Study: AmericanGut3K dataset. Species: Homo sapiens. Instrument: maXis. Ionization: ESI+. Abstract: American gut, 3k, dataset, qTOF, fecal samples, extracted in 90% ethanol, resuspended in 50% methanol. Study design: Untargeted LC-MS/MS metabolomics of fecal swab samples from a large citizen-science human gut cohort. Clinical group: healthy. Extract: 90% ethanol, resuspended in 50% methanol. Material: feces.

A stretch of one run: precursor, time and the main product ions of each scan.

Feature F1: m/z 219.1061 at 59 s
m/z = 217.1046; 219.1092; 77.0401; 178.9860; 127.9525; 190.9925; 212.9407; 214.9270
I(rel) = 100; 70; 27; 25; 21; 19; 17; 14

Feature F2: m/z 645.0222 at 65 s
m/z = 645.0262; 622.1210; 547.4124; 426.8848; 442.6884; 213.8877; 494.8598; 359.9518; 641.9081; 531.0934; 602.9144; 540.0109; 302.9839; 395.8370
I(rel) = 100; 60; 57; 54; 52; 45; 43; 42; 42; 37; 34; 32; 29; 29

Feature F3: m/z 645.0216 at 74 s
m/z = 421.0579; 542.8958; 548.9933; 282.8337; 540.9315; 148.9658; 176.9725; 311.8051; 495.8652; 567.6664; 271.2038; 417.7232; 634.4253; 540.8951
I(rel) = 100; 80; 78; 76; 73; 69; 69; 53; 53; 47; 44; 42; 40; 38

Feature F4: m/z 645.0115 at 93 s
m/z = 645.0195; 465.1491; 582.5453; 251.0994; 564.4094; 244.9280; 541.8746; 591.2882; 639.7350; 492.8206; 338.7515; 578.9458; 256.0649; 495.1212
I(rel) = 100; 61; 52; 50; 44; 42; 39; 39; 39; 37; 32; 32; 31; 31

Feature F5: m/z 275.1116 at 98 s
m/z = 275.1114; 234.9477; 266.9113; 231.9421; 179.1408; 190.9673; 232.0806; 210.0343
I(rel) = 100; 11; 9; 8; 7; 6; 5; 5

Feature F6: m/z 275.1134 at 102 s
m/z = 275.1109; 257.2584; 216.8633; 251.9866; 134.9391; 207.0192; 175.9813; 120.9871
I(rel) = 100; 10; 8; 8; 7; 7; 6; 5

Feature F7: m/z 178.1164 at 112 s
m/z = 119.0499; 134.9527; 154.9398; 155.9685; 134.0615
I(rel) = 100; 54; 40; 28; 24

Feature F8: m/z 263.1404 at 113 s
m/z = 261.1289; 136.9299; 172.9957; 240.8478; 137.1007; 217.0133
I(rel) = 100; 24; 16; 15; 11; 8

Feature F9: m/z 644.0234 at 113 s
m/z = 567.3612; 348.6956; 602.0209; 483.1464; 582.9488; 641.0002; 271.0275; 362.0099; 372.9688; 404.9345; 534.1266; 523.0054; 543.6470
I(rel) = 100; 68; 64; 56; 54; 54; 52; 50; 48; 42; 40; 36; 32

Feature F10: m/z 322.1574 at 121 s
m/z = 303.1404; 171.1397; 304.1519; 322.1556; 176.1232; 252.0868; 266.9838; 305.1432; 195.0423; 240.1349; 281.1133; 300.7216; 303.1061; 187.0247
I(rel) = 100; 24; 12; 10; 9; 9; 8; 8; 7; 7; 7; 6; 6; 6

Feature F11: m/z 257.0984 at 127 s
m/z = 257.0977; 89.0595; 196.0995; 203.9685; 123.0596; 91.0524; 203.9408; 208.0541; 231.8806; 168.8665
I(rel) = 100; 14; 11; 9; 7; 7; 5; 5; 4; 4

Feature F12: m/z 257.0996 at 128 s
m/z = 257.0986; 183.0567; 184.9485; 205.0405; 248.9410; 197.0975; 234.9503; 156.9809; 196.0976; 82.9457; 161.0948; 189.0443; 120.0863; 235.0170
I(rel) = 100; 13; 10; 10; 10; 8; 8; 7; 7; 7; 7; 7; 6; 5
